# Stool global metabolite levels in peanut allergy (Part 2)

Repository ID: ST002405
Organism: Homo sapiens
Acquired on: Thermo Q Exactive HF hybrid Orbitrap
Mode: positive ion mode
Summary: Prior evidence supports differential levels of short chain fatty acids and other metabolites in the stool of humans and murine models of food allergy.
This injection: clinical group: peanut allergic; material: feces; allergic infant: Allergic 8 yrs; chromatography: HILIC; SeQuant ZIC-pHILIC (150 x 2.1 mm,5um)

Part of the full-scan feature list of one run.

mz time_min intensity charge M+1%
319.112 13.94 1.2e5 1 12
105.043 13.94 1.2e5 - -
243.145 13.94 1.1e5 - -
248.186 13.94 9.2e4 - -
118.110 14.01 1.2e5 - -
247.166 14.03 1.1e5 - -
337.170 14.10 2.1e5 1 9
337.173 14.12 2.2e5 1 11
118.064 14.12 1.2e5 - -
122.007 14.21 2.1e5 - -
86.097 14.21 1.0e5 - -
116.071 14.23 9.9e4 - -
309.164 14.23 9.7e4 - -
128.071 14.25 1.1e5 - -
86.097 14.27 1.0e5 - -
309.167 14.31 1.1e5 - -
131.118 14.36 4.2e5 - -
321.175 14.40 9.5e4 1 22
321.178 14.42 1.1e5 1 18
86.097 14.47 1.2e5 - -
166.065 14.49 1.7e5 - -
120.973 14.49 1.2e5 - -
293.172 14.49 9.7e4 - -
86.097 14.60 1.1e5 - -
233.161 14.70 2.1e5 - -
248.075 14.70 1.0e5 - -
238.156 14.70 9.3e4 1 18
144.102 14.72 2.5e5 - -
233.161 14.75 2.4e5 1 6
134.967 14.75 9.6e4 - -
90.092 14.85 4.9e5 - -
74.061 14.85 1.8e5 - -
148.061 14.92 2.5e5 - -
150.092 14.92 1.4e5 1 13
128.107 14.96 3.4e5 1 5
146.981 14.96 3.3e5 - -
86.097 14.96 3.2e5 - -
214.091 14.96 2.6e5 1 7
270.062 14.96 1.8e5 1 11
145.165 14.96 1.0e5 - -
142.939 14.98 4.7e5 - -
270.060 14.98 1.7e5 1 11
137.984 14.98 1.2e5 - -
145.102 15.00 1.1e5 - -
86.097 15.04 3.3e5 - -
183.965 15.04 9.2e4 - -
128.107 15.07 3.1e5 - -
351.177 15.07 1.4e5 1 17
238.154 15.07 9.2e4 - -
148.133 15.09 3.2e5 1 5
263.161 15.09 1.2e5 - -
161.165 15.09 9.6e4 - -
351.174 15.11 1.7e5 1 14
164.921 15.11 1.6e5 - -
246.182 15.13 1.2e5 - -
141.051 15.15 1.1e5 - -
263.159 15.17 1.1e5 1 13
125.038 15.19 1.3e5 - -
162.149 15.23 1.7e5 1 7
105.043 15.32 1.4e5 - -
120.102 15.32 1.3e5 - -
161.129 15.32 9.7e4 - -
155.118 15.34 1.8e5 - -
89.072 15.34 1.1e5 - -
255.144 15.36 1.2e5 - -
255.146 15.40 1.8e5 - -
227.139 15.40 1.1e5 1 14
186.944 15.58 1.5e5 - -
86.097 15.58 1.2e5 - -
88.076 15.60 2.9e5 - -
153.103 15.60 1.0e5 - -
375.189 15.60 1.0e5 - -
104.088 15.60 9.2e4 - -
86.097 15.67 1.2e5 - -
123.092 15.67 1.1e5 - -
104.127 15.67 9.4e4 - -
203.224 15.69 9.3e4 1 16
157.098 15.71 1.2e5 - -
257.148 15.71 9.1e4 - -
309.164 15.77 1.4e5 - -
104.089 15.77 1.2e5 - -
130.087 15.79 3.2e5 - -
213.099 15.79 1.8e5 - -
86.097 15.79 1.2e5 - -
104.088 15.79 9.4e4 - -
214.092 15.79 9.3e4 - -
197.128 15.79 9.2e4 - -
153.103 15.82 1.6e5 1 11
123.092 15.82 1.1e5 - -
121.065 15.86 4.6e5 1 6
136.097 15.92 2.0e5 - -
265.111 15.92 1.5e5 - -
72.082 15.94 2.6e5 - -
166.108 15.94 1.1e5 - -
309.167 16.01 1.4e5 1 10
137.984 16.05 1.6e5 - -
214.091 16.05 1.0e5 - -
86.097 16.09 1.2e5 - -
227.140 16.09 1.1e5 - -
260.197 16.11 1.5e5 1 13
